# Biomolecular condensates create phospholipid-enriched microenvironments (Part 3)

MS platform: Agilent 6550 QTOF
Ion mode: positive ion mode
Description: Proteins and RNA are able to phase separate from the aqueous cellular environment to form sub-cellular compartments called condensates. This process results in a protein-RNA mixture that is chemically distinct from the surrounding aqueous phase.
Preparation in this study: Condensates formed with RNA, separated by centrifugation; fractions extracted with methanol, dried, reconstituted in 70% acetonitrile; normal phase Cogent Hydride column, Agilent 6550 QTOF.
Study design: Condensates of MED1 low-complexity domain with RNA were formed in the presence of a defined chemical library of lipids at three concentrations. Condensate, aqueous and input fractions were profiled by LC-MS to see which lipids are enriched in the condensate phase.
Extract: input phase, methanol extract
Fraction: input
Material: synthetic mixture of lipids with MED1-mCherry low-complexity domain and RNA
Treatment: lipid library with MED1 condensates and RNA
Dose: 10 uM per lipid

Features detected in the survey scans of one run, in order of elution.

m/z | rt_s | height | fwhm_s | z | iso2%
259.198 | 1026 | 3.9e3 | 50 | - | -
363.321 | 1026 | 2.6e3 | 48 | - | -
413.371 | 1026 | 1.8e3 | 9 | - | -
239.089 | 1027 | 2.3e3 | 24 | - | -
179.143 | 1027 | 2.0e3 | 6 | - | -
308.300 | 1027 | 1.9e3 | 7 | - | -
285.241 | 1028 | 4.3e3 | 38 | - | -
287.197 | 1028 | 3.6e3 | 41 | - | -
265.105 | 1028 | 3.6e3 | 45 | - | -
399.356 | 1028 | 2.1e3 | 7 | - | -
695.098 | 1029 | 1.7e4 | 148 | - | -
275.167 | 1029 | 3.2e3 | 23 | - | -
261.221 | 1029 | 2.6e3 | 9 | - | -
217.120 | 1029 | 2.2e3 | 9 | - | -
208.166 | 1030 | 3.3e3 | 21 | - | -
487.303 | 1030 | 3.0e3 | 45 | - | -
181.122 | 1030 | 2.1e3 | 14 | - | -
473.265 | 1031 | 9.5e3 | 164 | - | -
313.144 | 1031 | 4.9e3 | 64 | - | -
271.199 | 1031 | 3.2e3 | 53 | - | -
355.294 | 1032 | 4.6e3 | 34 | - | -
696.101 | 1032 | 4.4e3 | 117 | - | -
299.256 | 1032 | 4.1e3 | 37 | - | -
280.205 | 1032 | 3.0e3 | 7 | - | -
264.245 | 1032 | 2.5e3 | 32 | - | -
331.261 | 1032 | 1.9e3 | 7 | - | -
451.232 | 1032 | 1.7e3 | 7 | - | -
354.238 | 1033 | 3.2e3 | 57 | - | -
115.086 | 1033 | 2.5e3 | 10 | - | -
281.248 | 1033 | 2.5e3 | 61 | - | -
130.159 | 1033 | 1.7e3 | 5 | - | -
283.263 | 1034 | 5.2e3 | 80 | - | -
462.362 | 1034 | 3.1e3 | 48 | - | -
303.268 | 1034 | 3.0e3 | 58 | - | -
373.269 | 1034 | 2.8e3 | 48 | - | -
239.199 | 1034 | 2.5e3 | 32 | - | -
748.483 | 1035 | 2.7e3 | 38 | - | -
171.103 | 1035 | 2.7e3 | 12 | - | -
278.265 | 1035 | 2.6e3 | 32 | - | -
345.238 | 1035 | 2.5e3 | 18 | - | -
257.076 | 1035 | 2.4e3 | 29 | - | -
385.340 | 1035 | 2.3e3 | 13 | - | -
399.319 | 1036 | 3.6e3 | 116 | - | -
427.352 | 1036 | 2.9e3 | 19 | - | -
285.108 | 1036 | 2.3e3 | 14 | - | -
257.210 | 1037 | 3.4e3 | 112 | - | -
314.241 | 1037 | 3.2e3 | 9 | - | -
273.176 | 1037 | 3.1e3 | 5 | - | -
199.134 | 1037 | 2.5e3 | 20 | - | -
292.276 | 1037 | 2.2e3 | 14 | - | -
373.231 | 1037 | 1.6e3 | 9 | - | -
215.164 | 1038 | 2.6e3 | 27 | - | -
361.048 | 1038 | 2.1e3 | 15 | - | -
203.144 | 1038 | 2.1e3 | 17 | - | -
425.371 | 1038 | 2.0e3 | 10 | - | -
250.224 | 1038 | 2.0e3 | 16 | - | -
241.146 | 1038 | 1.9e3 | 6 | - | -
148.999 | 1038 | 1.7e3 | 6 | - | -
285.171 | 1039 | 5.8e3 | 62 | - | -
253.106 | 1039 | 2.5e3 | 13 | - | -
638.100 | 1039 | 2.5e3 | 29 | - | -
143.116 | 1039 | 2.2e3 | 13 | - | -
296.209 | 1040 | 4.3e3 | 54 | - | -
141.065 | 1040 | 4.0e3 | 100 | - | -
280.208 | 1040 | 3.0e3 | 17 | - | -
397.341 | 1040 | 2.7e3 | 24 | - | -
207.137 | 1040 | 2.2e3 | 8 | - | -
399.354 | 1040 | 2.1e3 | 7 | - | -
1062.080 | 1040 | 2.0e3 | 11 | - | -
208.133 | 1040 | 1.9e3 | 17 | - | -
682.064 | 1041 | 4.5e3 | 41 | - | -
314.237 | 1041 | 2.8e3 | 15 | - | -
348.014 | 1042 | 4.4e3 | 40 | - | -
264.197 | 1042 | 3.8e3 | 30 | - | -
289.175 | 1042 | 3.0e3 | 25 | - | -
278.147 | 1042 | 2.8e3 | 6 | - | -
339.291 | 1042 | 2.1e3 | 4 | - | -
199.096 | 1042 | 2.1e3 | 19 | - | -
727.031 | 1042 | 1.9e3 | 27 | - | -
275.236 | 1043 | 2.3e3 | 16 | - | -
207.174 | 1043 | 2.2e3 | 18 | - | -
245.188 | 1043 | 2.2e3 | 32 | - | -
344.014 | 1044 | 8.6e3 | 44 | - | -
313.273 | 1044 | 3.7e3 | 27 | - | -
367.259 | 1044 | 3.0e3 | 8 | - | -
208.169 | 1044 | 2.8e3 | 17 | - | -
263.125 | 1044 | 2.7e3 | 24 | - | -
364.182 | 1044 | 2.5e3 | 23 | - | -
344.233 | 1044 | 2.5e3 | 7 | - | -
289.214 | 1044 | 2.2e3 | 12 | - | -
210.157 | 1044 | 1.8e3 | 17 | - | -
415.316 | 1044 | 1.8e3 | 9 | - | -
217.106 | 1045 | 4.1e3 | 41 | - | -
387.978 | 1045 | 3.3e3 | 51 | - | -
298.243 | 1045 | 2.3e3 | 11 | - | -
300.221 | 1045 | 2.3e3 | 4 | - | -
155.107 | 1045 | 2.2e3 | 5 | - | -
331.260 | 1045 | 2.0e3 | 9 | - | -
704.046 | 1046 | 6.7e3 | 40 | 1 | -
254.146 | 1046 | 1.8e3 | 10 | - | -
769.992 | 1047 | 4.6e3 | 41 | - | -
321.275 | 1047 | 2.3e3 | 9 | - | -
726.028 | 1048 | 7.5e3 | 37 | - | -
748.010 | 1048 | 6.1e3 | 42 | - | -
324.003 | 1048 | 3.7e3 | 44 | - | -
660.082 | 1048 | 3.5e3 | 42 | - | -
259.163 | 1048 | 2.8e3 | 28 | - | -
421.331 | 1048 | 2.4e3 | 16 | - | -
372.319 | 1048 | 1.8e3 | 4 | - | -
400.254 | 1049 | 2.1e3 | 10 | - | -
145.097 | 1049 | 2.0e3 | 7 | - | -
675.469 | 1049 | 1.8e3 | 10 | - | -
345.237 | 1050 | 2.4e3 | 50 | - | -
451.317 | 1050 | 2.1e3 | 17 | - | -
199.133 | 1050 | 2.0e3 | 4 | - | -
286.239 | 1050 | 1.9e3 | 11 | - | -
208.134 | 1050 | 1.8e3 | 9 | - | -
471.976 | 1051 | 3.3e3 | 44 | - | -
345.199 | 1051 | 2.2e3 | 5 | - | -
341.204 | 1052 | 3.5e3 | 7 | - | -
357.309 | 1052 | 3.0e3 | 34 | - | -
390.977 | 1053 | 6.6e3 | 47 | - | -
299.226 | 1053 | 6.5e3 | 54 | - | -
302.020 | 1053 | 5.1e3 | 37 | - | -
273.176 | 1053 | 3.1e3 | 12 | - | -
357.203 | 1053 | 3.0e3 | 61 | - | -
275.165 | 1053 | 3.0e3 | 7 | - | -
211.170 | 1053 | 2.4e3 | 21 | - | -
387.285 | 1053 | 2.1e3 | 13 | - | -
365.996 | 1054 | 5.1e3 | 38 | - | -
355.223 | 1054 | 3.0e3 | 14 | - | -
309.280 | 1054 | 2.3e3 | 20 | - | -
266.181 | 1054 | 1.7e3 | 11 | - | -
181.083 | 1055 | 2.1e3 | 9 | - | -
275.197 | 1055 | 1.8e3 | 8 | - | -
389.974 | 1056 | 4.3e4 | 42 | - | -
341.272 | 1056 | 5.1e3 | 112 | - | -
411.361 | 1056 | 2.3e3 | 7 | - | -
261.184 | 1056 | 1.7e3 | 10 | - | -
305.208 | 1057 | 3.5e3 | 109 | - | -
123.082 | 1057 | 2.4e3 | 11 | - | -
207.137 | 1057 | 2.3e3 | 10 | - | -
344.226 | 1057 | 2.2e3 | 25 | - | -
273.109 | 1057 | 2.2e3 | 16 | - | -
323.154 | 1057 | 2.0e3 | 24 | - | -
529.925 | 1058 | 2.9e3 | 44 | - | -
341.241 | 1058 | 2.8e3 | 15 | - | -
199.135 | 1058 | 2.5e3 | 16 | - | -
343.297 | 1058 | 2.3e3 | 12 | - | -
197.118 | 1058 | 2.2e3 | 23 | - | -
331.259 | 1058 | 2.0e3 | 13 | - | -
193.122 | 1059 | 3.0e3 | 42 | - | -
267.231 | 1059 | 2.4e3 | 35 | - | -
636.941 | 1059 | 2.2e3 | 7 | - | -
148.982 | 1059 | 2.0e3 | 11 | - | -
385.337 | 1059 | 1.9e3 | 11 | - | -
507.943 | 1060 | 1.0e4 | 47 | 1 | -
153.063 | 1060 | 7.3e3 | 129 | - | -
343.293 | 1060 | 2.5e3 | 12 | - | -
203.143 | 1060 | 2.0e3 | 17 | - | -
213.112 | 1061 | 2.7e3 | 50 | - | -
319.185 | 1061 | 1.8e3 | 11 | - | -
435.032 | 1062 | 2.5e3 | 32 | - | -
227.127 | 1062 | 2.5e3 | 18 | - | -
415.244 | 1062 | 1.9e3 | 11 | - | -
301.214 | 1063 | 5.1e3 | 54 | - | -
245.079 | 1063 | 2.6e3 | 21 | - | -
370.169 | 1063 | 2.5e3 | 13 | - | -
365.257 | 1063 | 2.4e3 | 21 | - | -
363.287 | 1063 | 2.4e3 | 52 | - | -
322.294 | 1063 | 1.7e3 | 6 | - | -
133.097 | 1064 | 1.1e4 | 24 | - | -
162.941 | 1064 | 3.3e3 | 68 | - | -
280.205 | 1064 | 2.8e3 | 33 | - | -
191.107 | 1064 | 2.5e3 | 29 | - | -
239.200 | 1064 | 2.2e3 | 8 | - | -
215.164 | 1064 | 2.1e3 | 13 | - | -
675.467 | 1064 | 2.0e3 | 7 | - | -
430.190 | 1064 | 1.8e3 | 11 | - | -
275.254 | 1065 | 2.6e3 | 9 | - | -
740.063 | 1066 | 3.4e3 | 101 | - | -
275.236 | 1066 | 2.2e3 | 6 | - | -
261.222 | 1066 | 2.1e3 | 7 | - | -
309.239 | 1067 | 4.3e3 | 7 | - | -
369.310 | 1067 | 3.4e3 | 7 | - | -
155.079 | 1067 | 3.3e3 | 7 | - | -
245.186 | 1067 | 3.0e3 | 16 | - | -
195.064 | 1067 | 2.4e3 | 6 | - | -
464.996 | 1067 | 2.2e3 | 12 | - | -
287.124 | 1067 | 2.1e3 | 17 | - | -
207.174 | 1067 | 2.0e3 | 5 | - | -
712.412 | 1067 | 1.7e3 | 8 | - | -
308.187 | 1067 | 1.7e3 | 11 | - | -
753.078 | 1068 | 3.7e3 | 85 | - | -
217.105 | 1068 | 3.7e3 | 8 | - | -
202.991 | 1068 | 3.7e3 | 78 | - | -
443.001 | 1068 | 2.9e3 | 53 | - | -
273.216 | 1068 | 2.8e3 | 12 | - | -
147.113 | 1069 | 2.5e4 | 30 | 1 | -
144.985 | 1069 | 8.1e3 | 58 | - | -
